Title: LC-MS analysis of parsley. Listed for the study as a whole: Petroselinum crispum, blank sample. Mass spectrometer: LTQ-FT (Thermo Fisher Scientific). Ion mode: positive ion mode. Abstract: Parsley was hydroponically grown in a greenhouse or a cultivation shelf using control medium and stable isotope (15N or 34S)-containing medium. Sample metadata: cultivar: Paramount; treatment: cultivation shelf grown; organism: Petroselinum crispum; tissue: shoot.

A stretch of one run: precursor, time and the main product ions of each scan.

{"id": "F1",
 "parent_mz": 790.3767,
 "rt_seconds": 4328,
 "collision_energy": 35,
 "moz": [313.122,338.986,400.211,410.734,426.291,460.513,471.421,540.622,562.453,590.379,596.445,610.411,628.436,648.661,650.197,662.597,665.756,677.111,682.295,685.425,688.569,700.545,701.397,704.088,710.762,721.598,727.628,744.296,746.644,758.524,760.342,764.248,772.432,773.324,774.801,781.752],
 "int": [6,10,8,9,9,10,8,12,14,10,8,9,100,32,7,12,9,25,8,7,11,12,8,18,9,17,9,14,12,8,15,9,47,7,10,6]}

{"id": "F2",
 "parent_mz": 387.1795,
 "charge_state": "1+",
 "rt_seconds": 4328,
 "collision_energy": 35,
 "moz": [118.975,119.977,126.999,128.046,137.043,138.024,145.081,173.028,185.227,201.170,202.077,204.064,223.230,233.081,233.950,244.997,246.041,263.068,264.064,265.167,266.094,267.147,280.297,281.096,282.162,292.289,328.229,342.078,343.130,344.319,347.070,352.044,369.245,370.353,371.437,379.387],
 "int": [26,17,65,15,12,7,31,7,7,9,19,12,7,14,18,14,16,55,60,25,25,6,17,68,100,6,19,7,6,10,18,13,23,62,16,11]}

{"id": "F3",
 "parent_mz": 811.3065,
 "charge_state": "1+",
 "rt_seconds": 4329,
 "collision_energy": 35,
 "moz": [261.150,342.891,381.700,395.186,424.361,451.381,468.068,483.519,498.464,521.617,523.212,585.785,587.509,600.049,609.717,611.482,616.473,627.352,628.407,655.197,669.808,671.260,676.872,680.461,731.510,737.749,749.579,767.773,772.115,773.511,774.695,778.597,782.241,792.609,793.474,797.133],
 "int": [39,22,5,18,11,8,11,8,6,10,11,14,13,34,8,5,7,7,8,12,10,5,16,13,11,9,30,9,26,11,18,18,11,44,100,15]}

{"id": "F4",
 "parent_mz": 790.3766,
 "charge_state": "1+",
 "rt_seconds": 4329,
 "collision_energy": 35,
 "moz": [262.244,265.274,324.124,385.433,401.041,419.493,456.290,466.283,470.384,477.460,491.184,520.447,542.644,550.495,563.304,579.303,609.121,617.782,628.423,649.675,651.659,674.364,678.948,695.646,698.190,715.681,721.799,730.454,745.596,746.337,754.719,756.659,761.692,768.171,772.255,781.427],
 "int": [15,12,12,9,27,19,15,6,9,31,12,6,14,9,6,11,8,8,100,10,6,7,7,11,23,30,11,14,19,13,12,7,29,28,42,9]}

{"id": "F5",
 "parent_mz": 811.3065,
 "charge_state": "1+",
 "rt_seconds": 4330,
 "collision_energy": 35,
 "moz": [416.378,432.209,451.517,479.026,487.381,506.211,508.337,539.464,541.419,552.644,589.044,611.287,627.843,640.365,645.117,650.469,655.703,659.762,662.725,677.694,678.721,679.642,680.483,694.602,749.133,752.857,754.843,766.663,767.508,768.464,771.418,776.553,779.978,783.569,793.442,794.331],
 "int": [11,25,45,13,13,19,54,17,12,35,27,9,16,43,9,17,13,19,10,10,30,26,43,11,20,18,21,25,61,53,12,10,14,17,100,98]}

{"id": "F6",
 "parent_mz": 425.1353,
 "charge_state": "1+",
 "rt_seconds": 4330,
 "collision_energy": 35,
 "moz": [189.163,191.142,214.772,219.112,233.206,247.884,253.124,257.237,263.009,273.168,281.242,291.950,295.321,299.282,305.004,310.262,311.045,315.115,322.066,329.338,339.228,341.229,365.128,366.259,368.686,372.405,376.424,385.315,389.220,390.327,398.261,403.227,407.341,408.361,409.407,411.161],
 "int": [6,7,4,4,5,4,8,3,7,5,11,4,13,8,4,4,15,4,3,5,5,20,8,5,8,4,3,28,30,6,9,5,100,54,4,5]}

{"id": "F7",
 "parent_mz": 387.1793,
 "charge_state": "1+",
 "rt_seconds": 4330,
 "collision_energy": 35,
 "moz": [118.993,119.998,127.042,128.091,137.020,138.018,144.930,201.069,202.089,204.143,223.259,224.194,233.077,234.131,245.115,246.095,263.080,264.078,265.243,266.168,269.274,281.054,282.190,299.295,328.305,329.298,342.380,347.113,359.861,369.449,370.367,371.306,379.273],
 "int": [36,15,55,13,22,4,16,16,11,4,7,4,15,4,12,14,67,54,35,24,27,100,62,3,5,3,3,4,8,14,28,4,15]}

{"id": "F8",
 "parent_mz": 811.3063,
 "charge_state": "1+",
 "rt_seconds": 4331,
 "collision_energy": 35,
 "moz": [320.096,329.338,374.901,409.327,410.960,429.799,487.209,579.442,612.273,632.642,650.556,651.328,667.396,677.285,678.515,679.533,697.605,711.431,715.610,724.180,736.537,737.503,743.869,746.753,751.791,758.667,765.585,766.355,767.698,769.282,776.469,790.543,791.703,793.624,794.637,795.414],
 "int": [9,10,8,7,7,17,13,13,9,11,9,7,9,12,8,10,16,12,11,10,20,7,7,16,14,9,14,8,20,20,14,7,9,100,41,10]}

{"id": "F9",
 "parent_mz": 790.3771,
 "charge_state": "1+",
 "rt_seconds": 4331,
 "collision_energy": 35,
 "moz": [305.364,405.255,422.516,435.126,445.244,485.268,549.143,568.592,604.401,608.234,609.089,610.697,611.818,627.151,628.318,629.347,635.919,639.391,657.339,659.587,661.279,714.808,724.932,728.626,737.717,739.288,740.494,741.267,745.342,746.140,752.518,753.221,755.264,759.799,772.831,773.517],
 "int": [34,21,25,14,15,38,25,24,22,39,37,34,18,15,70,79,43,15,81,20,27,89,17,31,27,20,38,15,26,28,34,19,33,20,100,60]}

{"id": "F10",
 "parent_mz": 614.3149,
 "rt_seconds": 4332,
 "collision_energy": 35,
 "moz": [228.004,285.247,293.255,363.060,412.403,413.764,417.098,425.205,441.135,454.388,464.462,466.917,479.393,480.255,484.457,490.555,495.307,516.437,532.791,554.468,555.473,559.496,568.002,578.335,581.453,582.346,584.838,587.607,591.590,593.065,595.578,596.479,597.456,598.298,600.010,605.246],
 "int": [12,9,11,16,18,14,9,9,9,8,8,8,18,9,16,11,9,30,12,16,9,8,11,21,12,22,18,14,15,12,89,100,18,18,9,10]}

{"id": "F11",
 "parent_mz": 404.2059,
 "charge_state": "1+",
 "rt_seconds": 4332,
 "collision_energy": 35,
 "moz": [341.277,373.051,386.395,387.186,388.119],
 "int": [4,14,10,52,100]}

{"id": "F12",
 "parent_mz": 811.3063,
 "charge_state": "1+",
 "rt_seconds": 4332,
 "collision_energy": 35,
 "moz": [271.216,280.051,287.083,409.395,417.711,426.303,441.416,472.453,554.483,579.488,600.919,615.276,637.774,644.568,645.967,650.387,655.757,657.424,665.948,678.559,683.541,690.979,715.743,730.193,730.868,738.776,766.224,768.529,769.326,777.392,781.681,793.097,794.479,795.361,797.609,803.497],
 "int": [15,8,8,14,9,13,8,13,16,16,36,19,12,11,35,19,14,15,16,8,6,6,12,13,14,9,12,10,9,7,10,8,100,92,27,13]}

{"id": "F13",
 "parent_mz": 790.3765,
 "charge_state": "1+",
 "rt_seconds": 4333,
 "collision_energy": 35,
 "moz": [243.033,297.145,410.378,435.198,439.394,443.494,450.539,453.250,509.457,598.239,600.811,613.225,628.683,629.389,633.577,639.499,641.405,647.232,656.382,657.257,664.432,670.652,675.318,681.165,709.206,723.030,727.223,733.542,741.189,745.521,754.938,755.765,759.317,771.960,772.681,773.441],
 "int": [17,17,24,21,21,17,17,18,52,31,48,33,35,99,24,67,25,18,23,38,22,34,17,21,17,21,41,32,57,20,17,26,16,100,91,52]}

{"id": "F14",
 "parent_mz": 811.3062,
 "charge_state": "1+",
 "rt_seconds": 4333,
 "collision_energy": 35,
 "moz": [289.307,292.278,335.414,394.164,409.164,423.520,433.092,434.221,448.162,460.960,548.998,557.491,583.511,586.121,603.508,659.737,665.203,666.149,671.574,673.571,683.562,689.534,707.851,738.778,740.322,746.079,759.798,764.113,766.877,768.026,775.580,777.341,786.244,791.052,794.645,795.412],
 "int": [12,16,10,11,19,21,10,15,14,11,13,12,12,26,26,16,22,25,12,45,15,15,35,21,18,13,13,16,31,11,15,14,11,23,100,63]}

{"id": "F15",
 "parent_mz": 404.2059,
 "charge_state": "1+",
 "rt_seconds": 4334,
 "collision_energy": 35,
 "moz": [373.028,387.054,388.186],
 "int": [9,61,100]}

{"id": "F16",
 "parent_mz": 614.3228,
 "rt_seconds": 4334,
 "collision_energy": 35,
 "moz": [235.263,301.197,310.350,324.839,338.797,341.124,374.162,395.138,404.185,405.478,425.319,438.032,449.246,453.370,463.700,472.219,473.421,485.393,486.140,497.486,510.667,512.244,514.389,533.238,537.241,554.489,567.647,572.568,581.384,585.460,592.978,595.490,596.470,597.332,598.518,599.376],
 "int": [16,27,19,14,15,12,15,11,15,18,12,27,12,18,14,13,11,12,33,12,15,15,11,30,33,20,13,13,15,25,26,100,72,29,15,24]}

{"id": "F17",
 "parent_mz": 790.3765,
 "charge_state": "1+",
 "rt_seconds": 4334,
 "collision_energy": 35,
 "moz": [271.154,337.982,339.054,347.046,358.932,360.132,426.391,547.955,566.232,614.615,620.479,630.223,656.481,657.784,658.388,671.565,684.448,687.444,696.080,698.315,700.974,721.595,724.284,729.211,734.429,746.015,746.628,758.474,760.260,764.528,765.631,767.110,768.715,773.494,774.420,775.243],
 "int": [16,5,8,14,15,6,9,9,5,12,4,10,13,11,16,38,6,7,16,39,6,17,6,7,31,16,14,10,16,14,7,31,15,27,100,7]}

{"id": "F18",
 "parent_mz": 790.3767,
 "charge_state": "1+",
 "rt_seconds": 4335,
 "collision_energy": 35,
 "moz": [286.157,373.024,395.443,427.204,488.453,491.679,500.938,511.849,516.207,519.333,531.488,537.318,558.554,580.727,588.096,616.421,617.366,619.916,625.677,629.550,630.925,648.064,649.406,650.673,657.468,658.288,670.471,684.185,694.950,709.823,733.461,746.124,747.515,757.641,760.544,774.230],
 "int": [15,9,18,14,11,9,13,17,37,19,28,24,18,16,13,11,36,27,33,28,33,12,55,14,15,33,24,52,24,8,26,18,13,12,13,100]}

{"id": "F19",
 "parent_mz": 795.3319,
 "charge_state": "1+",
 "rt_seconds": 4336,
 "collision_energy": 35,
 "moz": [296.218,346.167,409.240,431.311,455.548,460.460,517.229,547.476,549.700,559.092,571.161,614.569,617.622,630.879,632.801,641.519,662.992,666.529,673.688,674.833,675.732,679.450,691.484,706.156,725.889,734.640,735.738,741.519,753.891,763.727,767.305,768.147,775.423,776.283,777.043,777.693],
 "int": [22,14,100,15,9,11,15,19,12,11,15,15,13,18,24,12,12,16,11,11,9,20,28,19,16,19,10,11,18,43,15,14,9,37,32,34]}

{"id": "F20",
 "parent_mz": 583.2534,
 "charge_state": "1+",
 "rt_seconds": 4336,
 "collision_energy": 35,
 "moz": [251.218,283.090,343.184,344.288,402.292,555.379,565.397,566.364,567.315,568.320],
 "int": [6,10,100,3,3,6,15,27,3,12]}

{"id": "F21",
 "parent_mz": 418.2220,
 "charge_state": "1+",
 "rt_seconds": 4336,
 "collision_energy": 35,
 "moz": [267.006,281.092,369.247,387.120],
 "int": [4,7,5,100]}

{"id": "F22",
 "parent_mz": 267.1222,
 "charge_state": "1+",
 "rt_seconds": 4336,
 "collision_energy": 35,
 "moz": [84.998,93.060,105.035,111.054,121.044,129.032,146.871,220.943,238.944,249.220],
 "int": [3,13,26,7,100,22,30,12,6,14]}

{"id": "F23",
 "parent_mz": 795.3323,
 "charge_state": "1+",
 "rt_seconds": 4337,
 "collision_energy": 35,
 "moz": [224.178,289.320,409.120,426.234,448.759,449.455,460.919,468.323,498.238,501.428,522.144,551.426,555.446,558.626,582.471,631.089,638.807,642.466,659.920,674.160,686.359,691.147,696.370,716.944,733.024,737.664,741.991,749.579,750.605,757.332,761.905,763.633,764.575,768.467,776.449,777.330],
 "int": [8,5,100,10,9,6,6,7,9,7,7,7,6,7,5,14,6,10,8,11,13,6,8,8,11,11,5,9,12,12,6,11,11,5,65,38]}

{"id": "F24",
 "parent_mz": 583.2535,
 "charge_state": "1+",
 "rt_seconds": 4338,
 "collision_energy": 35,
 "moz": [251.204,283.090,343.197,344.276,417.336,555.358,565.355,566.365,568.362],
 "int": [6,9,100,5,3,5,14,25,12]}

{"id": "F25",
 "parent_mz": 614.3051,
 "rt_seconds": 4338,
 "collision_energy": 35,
 "moz": [203.153,273.993,303.227,319.053,323.282,369.261,387.424,420.947,438.680,442.472,474.259,479.398,491.464,494.238,499.345,512.294,521.510,532.590,551.407,553.279,556.333,559.534,563.296,565.853,568.633,577.362,581.309,582.393,583.453,595.046,595.727,596.690,597.637,599.705,602.293,604.779],
 "int": [12,9,26,10,11,31,8,13,16,10,14,21,10,18,24,13,8,8,12,12,15,10,16,9,17,10,52,39,8,9,100,36,17,22,11,10]}

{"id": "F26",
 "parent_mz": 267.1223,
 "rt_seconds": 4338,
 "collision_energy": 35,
 "moz": [80.938,91.053,92.978,104.963,111.041,121.061,129.048,147.047,221.103,249.109,252.168,257.974],
 "int": [5,4,11,29,6,100,22,30,15,19,3,3]}

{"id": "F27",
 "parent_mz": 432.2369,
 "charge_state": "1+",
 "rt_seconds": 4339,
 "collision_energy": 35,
 "moz": [263.111,266.980,281.045,369.097,387.125,413.303,414.274],
 "int": [3,5,10,7,100,4,3]}

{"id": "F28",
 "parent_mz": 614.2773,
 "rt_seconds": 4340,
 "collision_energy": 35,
 "moz": [262.836,316.243,364.850,366.717,395.454,404.346,421.445,433.242,441.163,442.183,448.685,455.488,475.814,478.321,479.351,481.379,494.073,497.651,509.452,525.546,532.798,536.648,541.480,553.857,556.653,567.871,569.044,569.738,578.775,581.319,582.250,583.570,586.628,595.560,596.453,603.857],
 "int": [10,9,12,16,15,8,9,18,9,19,12,15,9,24,28,8,13,17,10,12,12,10,15,30,10,26,23,12,31,28,45,16,10,100,46,18]}

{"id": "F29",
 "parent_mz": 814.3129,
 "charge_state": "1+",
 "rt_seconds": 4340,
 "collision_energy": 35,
 "moz": [308.942,333.252,409.313,441.353,456.970,470.362,511.590,513.077,516.585,520.336,522.222,527.613,549.903,559.164,570.814,574.457,575.892,579.237,600.448,613.534,615.432,669.573,679.344,694.259,707.171,709.278,721.356,727.854,744.435,754.459,759.640,768.085,778.033,785.798,795.458,796.296],
 "int": [11,11,11,30,11,11,21,23,13,17,22,17,20,18,26,25,18,37,15,14,41,12,14,29,31,34,17,28,12,39,26,32,100,49,28,96]}

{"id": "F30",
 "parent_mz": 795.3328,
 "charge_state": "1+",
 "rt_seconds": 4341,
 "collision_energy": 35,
 "moz": [242.195,261.065,271.299,321.122,322.361,409.388,410.320,439.452,451.194,457.505,500.217,521.560,528.597,570.306,573.059,603.256,617.202,629.876,634.614,663.664,676.593,694.008,734.369,750.724,756.815,760.394,763.442,764.799,777.198,778.213,779.710],
 "int": [6,11,10,21,3,61,44,12,4,5,12,8,27,15,10,18,13,22,30,21,11,12,26,25,24,11,27,7,62,100,6]}

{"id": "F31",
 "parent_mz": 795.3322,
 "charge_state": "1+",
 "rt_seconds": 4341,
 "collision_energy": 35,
 "moz": [352.960,363.373,379.200,402.956,409.410,410.418,468.187,472.456,476.344,537.520,545.398,548.399,597.724,612.646,616.387,624.106,629.476,631.603,634.606,642.399,658.381,661.233,676.030,681.710,695.837,704.317,720.460,733.945,751.787,752.609,760.164,763.411,768.340,777.534,778.244,782.962],
 "int": [53,43,45,19,100,56,21,23,14,22,12,65,19,30,34,22,15,57,57,13,18,26,40,16,25,44,15,19,17,34,15,73,25,24,33,36]}

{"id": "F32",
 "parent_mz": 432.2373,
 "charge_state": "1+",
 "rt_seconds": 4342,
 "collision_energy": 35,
 "moz": [267.071,281.161,369.164,387.125,413.387],
 "int": [5,8,7,100,4]}

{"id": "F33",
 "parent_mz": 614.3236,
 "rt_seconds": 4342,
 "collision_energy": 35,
 "moz": [208.983,215.255,267.263,296.192,325.134,351.668,365.333,386.435,389.364,414.467,433.294,448.112,449.219,467.280,472.292,479.255,480.375,498.534,508.406,510.396,517.146,523.385,533.735,551.511,554.270,563.452,566.996,569.176,570.074,581.173,582.822,586.421,595.471,596.329,597.250,603.005],
 "int": [10,8,11,11,8,20,12,8,8,10,8,16,7,20,12,9,14,18,15,8,23,7,8,8,19,10,14,8,10,57,19,22,100,60,11,15]}

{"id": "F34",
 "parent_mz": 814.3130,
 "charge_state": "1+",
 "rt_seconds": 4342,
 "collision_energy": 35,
 "moz": [279.232,330.180,368.420,374.368,409.458,442.034,490.239,509.404,517.382,543.207,550.525,597.378,606.387,607.757,613.203,623.591,624.981,639.049,650.612,658.492,692.072,693.326,694.098,715.351,724.229,725.286,726.783,737.369,756.315,768.053,768.898,778.501,795.116,795.770,796.555,800.386],
 "int": [8,17,16,14,19,11,16,11,9,10,20,15,9,17,8,33,23,23,17,15,9,39,20,21,13,13,12,13,19,26,10,38,35,17,100,26]}

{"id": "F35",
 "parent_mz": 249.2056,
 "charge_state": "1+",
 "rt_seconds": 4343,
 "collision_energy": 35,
 "moz": [100.906,114.887,116.963,172.970,175.010,231.094,234.122],
 "int": [5,26,11,100,5,7,8]}

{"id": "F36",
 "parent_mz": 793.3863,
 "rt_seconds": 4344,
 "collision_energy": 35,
 "moz": [299.011,401.480,406.175,425.422,452.385,481.513,485.314,501.383,523.394,533.356,551.170,565.269,586.971,591.469,595.166,611.106,630.723,643.595,655.779,658.785,663.307,704.544,708.898,710.205,713.585,714.593,723.053,745.234,749.380,752.297,757.515,758.710,773.939,774.671,775.426,791.185],
 "int": [23,15,17,18,15,22,23,25,12,23,13,23,13,13,16,12,26,14,28,50,18,17,20,18,25,32,12,36,18,12,26,31,26,12,100,17]}

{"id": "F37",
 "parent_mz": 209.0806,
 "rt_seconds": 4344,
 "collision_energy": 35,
 "moz": [75.024,84.943,121.145,132.938,134.963,140.875,149.063,150.028,151.045,152.965,159.050,163.143,166.002,167.010,168.110,173.150,177.025,179.114,181.130,191.149,193.186,194.101],
 "int": [3,4,6,4,8,5,10,6,78,52,4,16,3,15,29,16,34,12,19,100,10,7]}

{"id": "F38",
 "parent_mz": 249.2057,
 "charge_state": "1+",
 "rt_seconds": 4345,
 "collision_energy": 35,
 "moz": [100.945,114.927,116.996,172.969,174.991,231.162,234.115],
 "int": [5,29,12,100,6,5,6]}

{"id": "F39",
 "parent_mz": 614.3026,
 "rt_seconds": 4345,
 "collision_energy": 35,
 "moz": [254.215,337.410,365.205,420.013,421.122,432.177,449.891,453.325,457.559,463.042,464.182,466.083,470.480,480.455,493.281,493.955,522.828,539.682,543.658,544.644,550.617,553.357,556.749,560.587,567.340,568.391,569.449,571.202,578.003,581.186,582.539,586.488,587.605,595.532,596.500,604.748],
 "int": [17,17,38,23,25,21,39,16,19,18,15,45,19,27,78,25,22,55,23,25,16,16,17,23,23,19,79,18,23,29,19,23,17,82,100,35]}

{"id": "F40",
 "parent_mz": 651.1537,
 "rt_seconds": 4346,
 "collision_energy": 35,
 "moz": [271.072,433.222,519.195,565.093,632.395],
 "int": [100,6,65,5,3]}
